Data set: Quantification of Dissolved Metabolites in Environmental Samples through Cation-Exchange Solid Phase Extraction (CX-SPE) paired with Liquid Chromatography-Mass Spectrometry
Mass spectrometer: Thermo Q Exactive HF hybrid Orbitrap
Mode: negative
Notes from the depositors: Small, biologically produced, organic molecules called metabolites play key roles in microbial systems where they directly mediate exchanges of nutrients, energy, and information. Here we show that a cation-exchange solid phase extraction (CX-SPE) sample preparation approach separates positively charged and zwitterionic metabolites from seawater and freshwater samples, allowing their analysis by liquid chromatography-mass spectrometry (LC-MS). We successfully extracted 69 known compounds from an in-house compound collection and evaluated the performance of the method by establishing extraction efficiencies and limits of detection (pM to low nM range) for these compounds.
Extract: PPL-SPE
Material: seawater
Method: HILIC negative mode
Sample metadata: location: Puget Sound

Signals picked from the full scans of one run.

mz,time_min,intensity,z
61.026,15.13,4.6e4,-
210.932,15.16,6.5e4,-
96.984,15.18,1.1e5,-
286.913,15.18,5.3e4,-
61.004,15.18,4.1e4,-
138.066,15.20,2.2e5,-
61.017,15.20,2.1e5,-
108.039,15.20,1.1e5,-
162.078,15.20,9.2e4,-
215.056,15.20,8.4e4,-
155.946,15.20,7.3e4,-
151.062,15.20,7.3e4,-
104.024,15.20,7.0e4,-
235.954,15.20,6.9e4,-
252.101,15.20,4.6e4,-
178.073,15.20,4.6e4,-
226.109,15.20,4.5e4,-
201.089,15.20,4.4e4,-
68.024,15.20,4.1e4,-
125.071,15.20,4.0e4,-
119.043,15.20,3.8e4,-
230.068,15.20,3.8e4,-
251.105,15.20,3.7e4,-
149.083,15.20,3.7e4,-
158.016,15.20,3.6e4,-
119.035,15.20,3.6e4,-
227.105,15.20,3.6e4,-
232.925,15.22,1.4e5,-
174.954,15.22,8.9e4,-
147.030,15.22,7.2e4,-
330.871,15.22,6.3e4,-
212.016,15.22,5.3e4,-
61.009,15.22,4.3e4,-
145.983,15.22,4.1e4,-
108.045,15.22,4.1e4,-
168.041,15.22,4.0e4,-
82.960,15.22,3.8e4,-
126.019,15.22,3.6e4,-
132.867,15.23,6.5e4,-
224.094,15.23,5.4e4,-
208.934,15.25,1.5e5,-
139.006,15.25,7.5e4,-
61.027,15.25,6.2e4,-
156.943,15.25,5.3e4,-
94.996,15.25,3.7e4,-
129.045,15.25,3.6e4,-
134.864,15.31,5.4e4,-
370.864,15.31,4.3e4,-
192.077,15.33,3.6e4,-
61.017,15.38,2.0e5,-
211.912,15.38,4.2e4,-
241.085,15.40,6.5e4,-
153.066,15.40,3.7e4,-
218.068,15.41,4.0e4,-
223.074,15.41,3.7e4,-
114.935,15.43,9.0e4,-
254.930,15.45,5.8e4,-
300.918,15.46,2.0e5,-
298.921,15.46,1.8e5,-
212.938,15.46,8.0e4,-
256.928,15.46,6.3e4,-
210.940,15.48,7.7e4,-
220.084,15.51,3.6e4,-
310.878,15.53,3.7e4,-
117.020,15.56,7.0e4,-
152.082,15.56,3.7e4,-
173.009,15.58,7.3e4,-
212.018,15.58,5.5e4,-
141.000,15.59,9.1e4,-
114.935,15.61,8.8e4,-
129.018,15.61,3.6e4,-
169.098,15.64,1.1e5,-
187.025,15.64,7.6e4,-
201.041,15.68,3.8e4,-
234.872,15.71,6.5e4,-
61.004,15.71,5.9e4,-
182.047,15.71,4.3e4,-
197.009,15.71,4.2e4,-
318.849,15.71,4.0e4,-
160.892,15.73,7.9e4,-
164.895,15.73,5.2e4,-
246.100,15.73,3.6e4,-
239.872,15.74,5.8e4,-
240.871,15.76,1.0e5,-
109.941,15.76,5.6e4,-
236.871,15.76,4.6e4,-
162.893,15.78,1.2e5,-
114.935,15.78,8.2e4,-
156.894,15.78,8.0e4,-
161.893,15.78,5.4e4,-
61.017,15.79,1.4e5,-
159.893,15.79,8.3e4,-
237.871,15.79,7.2e4,-
75.993,15.79,4.6e4,-
158.892,15.79,4.3e4,-
182.057,15.79,3.7e4,-
153.066,15.79,3.7e4,-
231.089,15.79,3.6e4,-
242.873,15.81,4.7e4,-
212.015,15.84,3.7e4,-
